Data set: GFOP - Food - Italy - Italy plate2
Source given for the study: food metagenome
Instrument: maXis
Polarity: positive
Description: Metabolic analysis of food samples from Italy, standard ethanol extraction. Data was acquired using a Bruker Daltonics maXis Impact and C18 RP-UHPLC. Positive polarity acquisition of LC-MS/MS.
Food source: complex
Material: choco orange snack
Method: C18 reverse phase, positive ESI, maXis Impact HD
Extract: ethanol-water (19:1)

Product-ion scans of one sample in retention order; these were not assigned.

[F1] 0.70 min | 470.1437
181.0718:100 182.0740:10 209.0535:6 237.0285:5 255.0437:9 273.0513:20 297.0483:7 417.0951:33 418.0941:7 423.0656:5

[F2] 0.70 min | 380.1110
138.0667:14 181.0715:58 182.0743:5 203.0531:100 204.0572:7 221.0641:18 237.0266:7 255.0394:12 273.0491:36

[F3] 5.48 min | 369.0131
312.0975:15 315.0885:18 327.0885:24 329.1031:30 339.0837:12 340.0956:8 341.1003:8 343.0817:100 357.0974:38 358.1030:15

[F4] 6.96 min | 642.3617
122.0583:12 140.0711:11 152.0695:13 188.0922:37 206.0997:11 339.2893:100 340.2920:32 540.3074:14 558.3185:37 559.3223:13

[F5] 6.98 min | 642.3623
122.0596:7 152.0695:13 188.0915:30 206.1030:11 294.0727:8 339.2891:100 340.2920:15 540.3103:18 558.3204:39 559.3181:6

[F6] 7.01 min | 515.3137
86.0962:3 104.1069:34 146.9816:17 184.0733:4 313.2732:24 314.2764:4 459.2482:100 460.2507:14 478.3318:6 515.3123:4

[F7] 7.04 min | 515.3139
86.0942:3 104.1074:24 105.1122:3 146.9821:17 184.0737:4 313.2736:21 449.1952:2 459.2484:100 460.2509:16 478.3297:3

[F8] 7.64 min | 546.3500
86.0953:3 104.1068:19 146.9807:16 341.3076:8 342.3078:5 443.2483:4 487.2787:100 488.2851:30 489.2855:5 546.3563:13

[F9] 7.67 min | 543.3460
104.1069:15 105.1119:4 146.9828:18 341.3031:16 487.2791:100 488.2860:15

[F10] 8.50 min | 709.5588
353.2654:100 354.2694:26 355.2699:3 379.2817:85 380.2881:14

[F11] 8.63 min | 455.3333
452.3482:4 453.3445:4 455.3346:100

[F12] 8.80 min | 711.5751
282.2784:3 306.2798:37 307.2786:2 367.2820:100 368.2856:19 369.2955:3

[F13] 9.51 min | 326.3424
88.0773:4 256.2647:48 257.2638:7 326.3422:100

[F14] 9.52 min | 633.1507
223.0644:8 225.0608:6 287.0082:6 299.0600:7 300.0661:7 301.0618:6 355.0677:6 356.0700:10 357.0647:11 633.1501:100

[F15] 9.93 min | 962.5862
411.3486:16 412.3609:4 449.3301:5 451.3313:7 461.2243:5 480.2477:9 535.2736:8 536.2687:8 681.3525:8 962.5937:100

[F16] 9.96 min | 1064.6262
220.0370:14 250.0457:4 448.1192:3 466.1309:8 599.5032:100 600.5076:44 601.5130:8 818.5314:17 819.5389:6 1064.6299:8

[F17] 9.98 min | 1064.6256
152.0705:7 220.0368:11 466.1294:9 599.5032:100 600.5068:40 601.5118:8 818.5320:12 819.5360:7 1046.6202:3 1064.6292:6

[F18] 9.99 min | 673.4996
121.1005:3 184.0718:11 313.2705:5 335.2210:4 337.2341:10 393.2551:5 575.5045:18 576.5093:9 671.4847:30 673.5029:100

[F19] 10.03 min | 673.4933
184.0719:7 337.2357:7 393.2608:3 494.5028:3 503.3691:3 575.5028:19 576.5005:7 577.5125:5 671.4823:23 673.5023:100

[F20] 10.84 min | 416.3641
122.0728:4 150.0675:24 151.0751:100 152.0792:18 153.0854:3 164.0827:4 177.0909:10 191.1065:23 205.1215:4 416.3649:24

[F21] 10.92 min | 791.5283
507.2896:2 507.4004:2 511.2854:6 535.2896:9 536.3002:3 537.2932:2 615.4921:3 621.4755:3 789.5493:4 791.5273:100

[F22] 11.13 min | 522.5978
190.9007:3 522.5978:100

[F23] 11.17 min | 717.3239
127.1117:3 195.0876:5 327.2524:5 349.2357:6 383.3174:11 384.3174:3 405.2946:10 549.4130:100 550.4161:31 551.4239:6

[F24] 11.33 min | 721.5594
339.2515:15 340.2552:3 383.3148:5 521.3795:8 561.4459:4 577.4429:11 578.4445:3 661.5457:3 719.5446:3 721.5595:100

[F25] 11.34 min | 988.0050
309.2790:48 310.2800:7 986.0214:6 988.0026:100

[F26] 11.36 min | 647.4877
209.1165:21 421.2919:13 425.3245:8 427.3412:13 439.3787:7 447.3074:25 448.3081:8 449.3227:14 489.3922:8 647.4831:100

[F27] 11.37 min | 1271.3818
265.2558:4 307.2625:8 309.2788:49 310.2836:11 569.4005:2 1188.3524:2 1268.3900:3 1268.9189:4 1269.3949:6 1271.3890:100

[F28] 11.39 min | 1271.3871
265.2550:2 283.2622:2 307.2621:8 309.2795:40 310.2823:8 1267.8861:2 1268.3961:3 1268.9153:5 1269.4152:2 1271.3888:100

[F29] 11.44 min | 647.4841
265.1783:22 311.2196:7 383.3088:8 447.3099:12 503.3768:11 561.4465:5 647.4869:100

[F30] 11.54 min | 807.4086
639.4954:100 640.4992:39 641.5018:11

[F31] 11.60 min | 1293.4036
265.2539:2 291.2647:2 307.2625:9 308.2730:3 309.2789:33 310.2817:10 335.2927:2 1290.9265:4 1291.3959:3 1293.4011:100

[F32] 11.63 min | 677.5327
237.1439:7 239.1644:5 455.3712:6 477.3523:13 675.5202:25 677.5345:100

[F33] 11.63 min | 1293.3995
265.2511:3 307.2648:6 308.2639:2 309.2797:29 310.2855:6 311.2889:3 1290.4218:4 1290.9180:4 1291.4186:4 1293.4016:100

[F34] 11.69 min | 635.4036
80.9488:20 82.9445:9 355.2859:7 377.2653:8 383.3108:6 405.2938:13 411.3551:7 577.4432:100 578.4464:39 633.4279:6

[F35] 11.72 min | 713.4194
355.2848:11 377.2620:5 405.2929:3 411.3466:4 439.3790:9 461.3553:4 577.4438:100 578.4495:35 579.4460:6

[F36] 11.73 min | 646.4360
355.2840:24 356.2889:4 377.2700:8 439.3768:12 440.3857:4 461.3619:6 577.4437:100 578.4464:36 579.4476:8 580.4501:3

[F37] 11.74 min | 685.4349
683.5317:2 685.4361:100

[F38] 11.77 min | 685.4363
685.4355:100

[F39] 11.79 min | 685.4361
685.4357:100

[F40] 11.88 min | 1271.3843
307.2650:6 308.2670:1 309.2781:17 310.2848:5 1268.4119:3 1268.8921:2 1269.4076:3 1271.3849:100

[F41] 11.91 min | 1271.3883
307.2630:3 308.2647:2 309.2787:17 310.2803:4 1267.8616:2 1268.3895:3 1268.9034:2 1269.3848:3 1269.8604:1 1271.3872:100

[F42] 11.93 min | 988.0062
265.2551:3 309.2784:27 310.2808:6 902.7278:3 988.0056:100

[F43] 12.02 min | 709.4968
325.2079:4 559.5172:7 560.5226:4 641.5104:100 642.5165:42 643.5165:13 707.4587:5

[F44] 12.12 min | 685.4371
615.4973:27 616.5005:10 685.4361:100

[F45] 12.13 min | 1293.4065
307.2633:4 309.2785:14 310.2842:6 1002.6552:1 1290.9218:3 1291.4248:2 1293.3979:100

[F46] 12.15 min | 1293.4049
307.2637:6 309.2773:19 310.2812:4 1258.3810:1 1290.4454:2 1290.9187:4 1291.4193:3 1293.4010:100

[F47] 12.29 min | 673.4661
383.3128:10 384.3193:3 405.2971:7 439.3835:7 440.3846:3 461.3578:5 462.3655:3 605.4762:100 606.4805:40 607.4832:11

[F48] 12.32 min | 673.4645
183.1760:3 383.3174:13 405.2986:10 439.3768:7 440.3828:3 461.3580:2 462.3594:3 605.4763:100 606.4807:47 607.4847:10

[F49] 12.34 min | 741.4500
158.9649:7 183.1740:3 383.3153:8 384.3182:3 405.2961:7 439.3810:8 461.3611:3 605.4753:100 606.4796:41 607.4844:12

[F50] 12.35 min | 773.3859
339.2595:3 383.3179:12 405.2993:6 406.3015:3 439.3802:6 440.3801:2 577.4424:3 605.4751:100 606.4794:46 607.4846:7

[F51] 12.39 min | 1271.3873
291.2637:1 307.2633:4 309.2794:15 310.2845:4 1266.8674:1 1267.8839:1 1268.3997:2 1268.9048:1 1269.4065:3 1271.3881:100

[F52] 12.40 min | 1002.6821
309.2853:10 1002.6825:100

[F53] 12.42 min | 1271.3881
307.2605:3 309.2787:12 310.2831:3 613.4296:1 1267.8846:1 1268.4055:1 1268.8982:2 1269.4122:2 1271.3883:100

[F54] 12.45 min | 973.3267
309.2766:21 901.7338:5 902.7294:8 970.6564:9 971.3267:8 973.3288:100

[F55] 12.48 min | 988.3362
309.2785:14 310.2834:4 986.3369:3 986.6877:2 988.3380:100

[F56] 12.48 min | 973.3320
309.2818:11 901.7202:8 902.7303:6 970.6474:7 971.6602:14 973.3312:100

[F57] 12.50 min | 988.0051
121.1008:2 309.2778:14 310.2827:3 986.3456:3 988.0058:100

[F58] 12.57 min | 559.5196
559.5189:100

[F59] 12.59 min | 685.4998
90.9780:4 617.5104:100 618.5152:37 619.5190:8 682.5687:6

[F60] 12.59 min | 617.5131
413.9705:12 475.9930:19 477.9890:16 540.0037:29 558.0152:19 615.5745:70 617.5110:100
